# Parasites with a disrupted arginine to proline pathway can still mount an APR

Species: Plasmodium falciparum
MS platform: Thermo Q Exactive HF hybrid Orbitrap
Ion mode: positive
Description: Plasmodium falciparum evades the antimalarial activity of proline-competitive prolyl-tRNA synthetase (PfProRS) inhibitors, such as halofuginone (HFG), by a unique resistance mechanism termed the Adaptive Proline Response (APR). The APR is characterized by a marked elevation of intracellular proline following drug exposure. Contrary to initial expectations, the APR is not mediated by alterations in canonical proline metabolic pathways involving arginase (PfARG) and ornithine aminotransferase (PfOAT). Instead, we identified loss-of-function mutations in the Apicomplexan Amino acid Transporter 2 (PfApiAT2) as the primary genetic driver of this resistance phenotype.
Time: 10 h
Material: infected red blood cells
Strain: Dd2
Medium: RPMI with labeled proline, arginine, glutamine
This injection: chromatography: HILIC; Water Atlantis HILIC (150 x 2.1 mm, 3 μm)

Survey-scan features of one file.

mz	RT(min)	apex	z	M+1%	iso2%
199.189	8.34	4.8e5	1	11	-
116.071	8.34	3.3e6	-	-	-
74.096	8.34	3.1e6	-	-	-
248.164	8.34	1.8e6	1	13	-
187.225	8.34	1.3e6	-	-	-
241.101	8.34	6.2e5	-	-	-
118.086	8.34	6.0e5	-	-	-
158.027	8.35	1.7e6	-	-	-
125.090	8.35	8.0e5	-	-	-
198.185	8.35	4.0e6	-	-	-
116.071	8.35	2.4e6	-	-	-
144.982	8.35	8.2e5	-	-	-
90.976	8.35	5.5e5	-	-	-
196.169	8.36	2.8e6	-	-	-
100.075	8.36	2.7e6	-	-	-
141.000	8.36	6.3e5	-	-	-
187.108	8.36	5.4e5	-	-	-
102.128	8.37	6.7e5	-	-	-
118.086	8.37	6.5e5	-	-	-
187.108	8.38	6.4e5	1	11	-
130.159	8.38	6.8e5	1	14	-
288.289	8.38	5.9e5	-	-	-
184.985	8.38	5.7e5	-	-	-
190.107	8.38	5.2e5	-	-	-
196.169	8.39	2.9e6	-	-	-
100.075	8.39	2.8e6	-	-	-
102.128	8.39	6.9e5	-	-	-
74.096	8.39	2.9e6	-	-	-
118.065	8.39	5.4e5	-	-	-
146.980	8.39	4.6e5	-	-	-
216.085	8.40	8.7e5	-	-	-
206.117	8.40	5.0e5	-	-	-
141.000	8.40	5.7e5	-	-	-
195.087	8.41	4.6e5	-	-	-
74.096	8.41	3.0e6	-	-	-
190.107	8.41	6.2e5	1	8	-
184.985	8.42	7.2e5	-	-	-
195.087	8.42	5.0e5	-	-	-
146.980	8.42	4.0e5	-	-	-
142.948	8.43	9.0e5	-	-	-
164.930	8.44	5.3e5	-	-	-
198.185	8.44	3.9e6	-	-	-
184.985	8.44	9.2e5	-	-	-
141.000	8.44	6.1e5	-	-	-
198.185	8.47	4.0e6	-	-	-
196.169	8.47	2.8e6	-	-	-
144.982	8.47	1.0e6	-	-	-
130.159	8.47	7.0e5	-	-	-
195.087	8.47	4.6e5	-	-	-
146.980	8.47	4.3e5	-	-	-
199.156	8.48	2.0e6	2	31	-
132.077	8.48	3.3e6	-	-	-
118.086	8.48	6.6e5	-	-	-
90.976	8.48	4.4e5	-	-	-
160.133	8.48	4.2e5	-	-	-
100.075	8.49	2.9e6	-	-	-
124.087	8.49	2.4e6	-	-	-
158.027	8.50	2.1e6	-	-	-
187.225	8.50	1.0e6	-	-	-
102.128	8.50	6.9e5	-	-	-
170.032	8.50	6.8e5	1	7	8
141.000	8.50	6.8e5	-	-	-
218.138	8.50	5.0e5	-	-	-
102.128	8.51	6.7e5	-	-	-
154.058	8.51	5.5e5	-	-	-
195.088	8.51	4.6e5	1	12	-
196.169	8.51	2.8e6	-	-	-
100.075	8.52	2.7e6	-	-	-
216.085	8.52	9.1e5	-	-	-
118.065	8.52	5.4e5	-	-	-
118.086	8.53	6.9e5	-	-	-
160.133	8.53	2.1e6	1	9	-
130.159	8.55	6.3e5	-	-	-
142.948	8.55	6.7e5	-	-	-
253.121	8.55	6.1e5	1	10	4
199.189	8.55	4.6e5	-	-	-
186.981	8.56	7.1e5	-	-	-
146.980	8.56	4.4e5	-	-	-
140.996	8.56	4.0e5	-	-	-
100.075	8.56	2.9e6	-	-	-
160.133	8.57	1.1e6	-	-	-
118.086	8.57	6.8e5	-	-	-
74.096	8.57	2.8e6	-	-	-
139.988	8.57	5.6e5	-	-	-
158.027	8.58	1.4e6	-	-	-
74.096	8.58	2.7e6	-	-	-
141.000	8.58	5.9e5	-	-	-
216.085	8.59	1.1e6	-	-	-
144.982	8.59	9.0e5	-	-	-
198.185	8.60	4.0e6	1	14	-
196.169	8.60	2.9e6	-	-	-
160.097	8.60	5.1e5	-	-	-
144.982	8.61	9.1e5	-	-	-
124.087	8.62	1.5e6	-	-	-
186.981	8.62	1.3e6	-	-	-
118.086	8.62	8.1e5	-	-	-
146.980	8.62	4.4e5	1	6	-
158.027	8.63	1.6e6	-	-	-
141.000	8.63	5.8e5	-	-	-
118.065	8.63	5.5e5	-	-	-
74.096	8.63	2.7e6	-	-	-
144.982	8.63	9.0e5	-	-	-
175.053	8.63	8.7e5	1	8	5
118.086	8.63	7.8e5	-	-	-
196.169	8.64	2.8e6	-	-	-
195.088	8.64	5.0e5	-	-	-
74.096	8.65	2.8e6	-	-	-
124.087	8.65	1.2e6	-	-	-
175.053	8.65	8.8e5	1	7	-
130.159	8.65	6.7e5	-	-	-
198.185	8.66	4.0e6	-	-	-
144.982	8.66	9.3e5	-	-	-
118.086	8.66	8.1e5	-	-	-
102.128	8.66	7.0e5	-	-	-
118.065	8.66	5.5e5	-	-	-
195.088	8.66	4.9e5	-	-	-
100.075	8.67	2.6e6	-	-	-
143.959	8.68	2.1e6	-	-	-
186.981	8.68	2.0e6	1	6	-
255.100	8.68	1.3e6	1	10	5
124.087	8.69	1.3e6	-	-	-
100.076	8.69	2.7e6	-	-	-
139.988	8.69	1.4e6	-	-	-
140.996	8.69	1.2e6	-	-	-
118.086	8.69	8.8e5	-	-	-
141.983	8.69	5.1e5	1	6	-
125.986	8.69	4.7e5	1	5	-
142.991	8.69	4.6e5	-	-	-
145.954	8.70	8.0e5	-	-	-
128.019	8.70	5.9e5	-	-	-
146.980	8.70	4.2e5	-	-	-
100.075	8.70	2.6e6	-	-	-
130.159	8.70	7.2e5	-	-	-
110.009	8.71	1.9e6	-	-	-
153.033	8.71	4.9e5	-	-	-
161.969	8.71	5.8e5	-	-	-
141.000	8.72	5.4e5	-	-	-
158.027	8.73	2.0e6	-	-	-
216.085	8.73	8.7e5	-	-	-
102.128	8.73	6.8e5	-	-	-
144.982	8.74	9.4e5	-	-	-
169.046	8.74	5.7e5	-	-	-
197.173	8.74	4.1e5	-	-	-
130.159	8.74	6.5e5	-	-	-
130.017	8.74	4.5e5	-	-	-
118.086	8.74	9.2e5	-	-	-
195.087	8.74	4.9e5	-	-	-
196.169	8.75	3.0e6	-	-	-
210.196	8.75	1.4e6	1	15	-
124.087	8.75	1.2e6	-	-	-
100.075	8.75	2.8e6	-	-	-
153.033	8.75	2.2e6	-	-	-
112.006	8.76	1.2e6	-	-	-
140.996	8.76	8.3e5	-	-	-
216.085	8.76	8.2e5	-	-	-
141.000	8.76	5.4e5	-	-	-
100.075	8.77	2.7e6	-	-	-
124.087	8.77	1.2e6	-	-	-
82.537	8.77	8.7e5	-	-	-
74.096	8.77	2.8e6	-	-	-
118.086	8.77	9.4e5	-	-	-
144.982	8.77	8.8e5	-	-	-
247.166	8.78	2.7e6	-	-	-
112.006	8.78	1.4e6	-	-	-
104.107	8.78	1.4e6	-	-	-
169.046	8.78	9.8e5	1	15	-
221.169	8.78	9.5e5	2	26	-
265.015	8.78	8.7e5	1	24	28
203.006	8.78	7.7e5	1	7	-
102.128	8.78	7.8e5	-	-	-
172.133	8.78	6.3e5	-	-	-
216.085	8.79	1.2e6	-	-	-
141.000	8.79	8.1e5	-	-	-
112.006	8.79	1.5e6	-	-	-
241.999	8.79	6.5e5	1	5	-
223.988	8.80	4.2e5	-	-	-
196.169	8.80	2.9e6	-	-	-
153.032	8.80	2.7e6	1	6	-
152.036	8.80	2.4e6	1	9	6
82.537	8.80	8.4e5	-	-	-
203.006	8.80	8.3e5	-	-	-
530.281	8.80	6.0e5	-	-	-
94.045	8.80	5.6e5	-	-	-
124.087	8.81	1.1e6	-	-	-
100.075	8.81	2.8e6	-	-	-
158.027	8.82	2.0e6	-	-	-
196.181	8.82	1.9e6	1	12	2
130.017	8.82	7.4e5	-	-	-
145.954	8.82	4.7e5	-	-	-
118.086	8.83	1.0e6	-	-	-
82.537	8.83	6.9e5	-	-	-
152.038	8.83	9.4e5	-	-	-
169.046	8.83	8.5e5	-	-	-
247.166	8.84	2.4e6	-	-	-
125.986	8.84	1.6e6	-	-	-
195.087	8.84	4.8e5	-	-	-
196.169	8.84	2.8e6	-	-	-
167.013	8.84	1.5e6	-	-	-
144.982	8.84	9.1e5	-	-	-
198.185	8.85	3.8e6	-	-	-
74.096	8.85	2.7e6	-	-	-
152.947	8.85	4.5e5	-	-	-
84.960	8.85	2.9e6	-	-	-
102.128	8.85	6.9e5	-	-	-
205.126	8.86	6.5e5	1	7	-
169.046	8.86	6.1e5	-	-	-
118.086	8.87	1.1e6	-	-	-
140.995	8.87	4.8e5	-	-	-
143.997	8.87	2.0e6	-	-	-
158.027	8.87	1.5e6	-	-	-
102.128	8.88	6.8e5	-	-	-
144.982	8.88	9.3e5	-	-	-
146.980	8.88	4.6e5	-	-	-
280.190	8.88	4.6e5	-	-	-
74.096	8.89	3.0e6	-	-	-
184.985	8.89	1.8e6	-	-	-
102.128	8.89	7.4e5	-	-	-
152.947	8.89	1.6e6	-	-	-
187.225	8.89	1.2e6	-	-	-
239.966	8.89	1.2e6	1	4	13
124.087	8.89	9.8e5	-	-	-
129.979	8.89	7.1e5	-	-	-
280.992	8.89	4.9e5	1	10	-
90.526	8.90	8.9e5	-	-	-
168.016	8.90	6.3e5	-	-	-
99.531	8.90	4.7e5	-	-	-
126.990	8.91	1.0e6	1	14	-
257.977	8.91	6.3e5	-	-	-
184.985	8.91	1.8e6	-	-	-
152.947	8.91	1.7e6	-	-	-
118.086	8.91	1.4e6	-	-	-
216.085	8.91	1.2e6	-	-	-
177.957	8.91	9.6e5	-	-	-
232.928	8.91	7.7e5	-	-	-
185.023	8.91	8.8e5	-	-	-
99.531	8.91	4.4e5	-	-	-
171.005	8.91	4.1e5	-	-	-
74.096	8.92	2.8e6	-	-	-
193.974	8.92	7.0e5	-	-	-
296.970	8.92	6.0e5	-	-	-
110.009	8.92	2.6e6	-	-	-
204.123	8.93	7.4e5	-	-	-
102.128	8.93	7.3e5	-	-	-
186.981	8.93	6.8e5	-	-	-
146.117	8.93	3.1e6	-	-	-
196.169	8.93	3.0e6	1	15	-
255.944	8.93	2.5e6	1	6	-
129.979	8.93	7.5e5	-	-	-
273.954	8.93	7.5e5	-	-	-
124.087	8.94	1.0e6	-	-	-
185.023	8.94	8.3e5	-	-	-
282.904	8.94	8.1e5	-	-	-
99.531	8.94	5.7e5	-	-	-
90.526	8.94	1.1e6	-	-	-
118.065	8.94	5.7e5	-	-	-
214.917	8.95	2.2e6	-	-	-
218.984	8.95	7.6e5	-	-	-
162.112	8.95	5.1e5	-	-	-
143.997	8.95	3.9e6	-	-	-
187.225	8.95	1.3e6	-	-	-
118.086	8.95	3.0e6	-	-	-
158.027	8.96	1.5e6	-	-	-
168.016	8.96	7.1e5	1	9	-
185.023	8.96	6.0e5	-	-	-
140.068	8.96	4.0e5	-	-	-
177.957	8.96	1.0e6	-	-	-
195.968	8.96	4.1e5	-	-	-
126.990	8.97	8.1e5	-	-	-
199.189	8.97	4.7e5	-	-	-
156.042	8.98	7.0e5	-	-	-
100.075	8.98	2.8e6	-	-	-
74.096	8.98	2.5e6	-	-	-
90.526	8.98	9.2e5	-	-	-
130.159	8.98	7.7e5	-	-	-
140.068	8.98	7.6e5	-	-	-
102.128	8.98	7.3e5	-	-	-
141.000	8.98	5.1e5	-	-	-
220.934	8.98	4.4e5	-	-	-
195.088	8.99	4.9e5	-	-	-
99.531	8.99	4.5e5	-	-	-
158.027	8.99	1.6e6	-	-	-
184.985	8.99	1.2e6	-	-	-
168.016	9.00	7.5e5	-	-	-
188.128	9.01	4.6e5	-	-	-
185.023	9.01	7.3e5	-	-	-
168.016	9.01	7.0e5	-	-	-
163.116	9.01	6.6e5	-	-	-
195.088	9.01	4.5e5	-	-	-
158.027	9.02	1.6e6	-	-	-
156.042	9.02	1.2e6	-	-	-
74.096	9.02	2.7e6	-	-	-
216.085	9.02	9.9e5	-	-	-
90.526	9.03	8.1e5	-	-	-
185.023	9.04	6.3e5	-	-	-
129.979	9.04	6.0e5	-	-	-
144.982	9.05	8.9e5	-	-	-
126.990	9.05	7.2e5	-	-	-
74.096	9.06	2.5e6	-	-	-
138.055	9.06	9.1e5	1	9	-
168.016	9.06	6.3e5	-	-	-
140.068	9.06	1.3e6	-	-	-
131.118	9.06	2.4e6	-	-	-
156.042	9.06	9.9e5	1	6	-
126.990	9.06	7.5e5	-	-	-
110.009	9.06	7.3e5	-	-	-
184.985	9.07	9.7e5	-	-	-
100.075	9.07	2.7e6	-	-	-
152.947	9.07	1.4e6	1	2	-
193.974	9.08	5.4e5	-	-	-
142.026	9.08	6.7e5	-	-	-
143.997	9.09	2.6e6	-	-	-
151.035	9.09	1.3e6	-	-	-
144.982	9.09	8.6e5	-	-	-
124.087	9.09	8.3e5	-	-	-
309.137	9.09	6.1e5	1	15	5
132.121	9.09	4.3e5	-	-	-
158.027	9.09	1.7e6	-	-	-
74.096	9.11	2.7e6	-	-	-
140.068	9.11	1.6e6	-	-	-
152.947	9.11	1.3e6	-	-	-
102.128	9.11	8.3e5	-	-	-
168.016	9.11	5.2e5	-	-	-
146.980	9.11	4.1e5	-	-	-
124.087	9.11	1.0e6	-	-	-
144.982	9.11	9.2e5	-	-	-
199.188	9.11	6.1e5	-	-	-
195.087	9.11	5.4e5	-	-	-
265.176	9.11	4.2e5	-	-	-
196.169	9.12	3.1e6	1	13	1
152.947	9.12	1.0e6	-	-	-
141.000	9.13	6.3e5	-	-	-
100.075	9.13	2.8e6	-	-	-
151.035	9.13	9.0e5	-	-	-
184.985	9.14	8.3e5	-	-	-
158.027	9.14	1.8e6	-	-	-
142.026	9.15	1.0e6	1	3	-
156.042	9.15	9.9e5	-	-	-
102.128	9.15	7.6e5	-	-	-
140.068	9.15	2.0e6	1	5	-
142.026	9.16	9.8e5	-	-	-
158.027	9.16	1.9e6	-	-	-
156.042	9.16	7.3e5	-	-	-
100.075	9.16	2.7e6	-	-	-
196.169	9.17	3.0e6	-	-	-
130.159	9.17	7.3e5	-	-	-
124.087	9.18	8.9e5	-	-	-
151.035	9.18	6.7e5	1	6	-
142.026	9.19	1.1e6	-	-	-
195.088	9.19	4.4e5	-	-	-
100.075	9.19	2.8e6	-	-	-
74.096	9.19	2.4e6	-	-	-
158.027	9.19	1.8e6	-	-	-
216.085	9.21	1.1e6	-	-	-
141.000	9.21	6.0e5	-	-	-
142.026	9.22	1.1e6	-	-	-
152.947	9.22	7.5e5	-	-	-
124.087	9.23	8.5e5	-	-	-
152.947	9.23	6.9e5	-	-	-
74.096	9.25	2.2e6	-	-	-
130.159	9.25	6.8e5	-	-	-
141.000	9.26	6.1e5	-	-	-
196.169	9.26	2.9e6	-	-	-
172.133	9.26	6.9e5	-	-	-
195.087	9.26	4.9e5	-	-	-
130.159	9.27	6.9e5	-	-	-
375.223	9.27	4.4e5	1	23	-
141.000	9.27	6.1e5	-	-	-
152.947	9.28	5.8e5	-	-	-
100.075	9.28	2.8e6	-	-	-
102.128	9.28	7.1e5	-	-	-
157.170	9.29	3.8e6	-	-	-
177.119	9.29	1.7e6	-	-	-
140.068	9.29	5.9e5	-	-	-
196.169	9.30	3.0e6	-	-	-
124.087	9.30	9.2e5	-	-	-
194.115	9.30	7.0e5	1	9	-
184.985	9.30	5.5e5	-	-	-
152.947	9.30	5.3e5	-	-	-
195.087	9.30	4.4e5	-	-	-
158.027	9.31	2.1e6	-	-	-
216.085	9.31	1.1e6	-	-	-
100.075	9.32	2.9e6	-	-	-
199.101	9.32	9.7e5	-	-	-
142.026	9.32	8.3e5	-	-	-
158.173	9.32	4.4e5	-	-	-
178.116	9.32	6.4e5	-	-	-
84.960	9.34	3.0e6	-	-	-
664.115	9.34	2.1e6	-	-	-
199.101	9.34	1.5e6	1	6	-
123.055	9.34	7.0e5	-	-	-
102.128	9.34	7.2e5	-	-	-
118.086	9.35	3.7e6	-	-	-
167.013	9.35	3.5e6	-	-	-
176.122	9.35	3.2e6	1	5	38
353.230	9.35	1.9e6	1	10	-
144.102	9.35	1.5e6	-	-	-
143.997	9.35	1.0e6	-	-	-
294.197	9.35	9.2e5	1	11	-
176.116	9.35	8.3e5	-	-	-
124.087	9.35	8.2e5	-	-	-
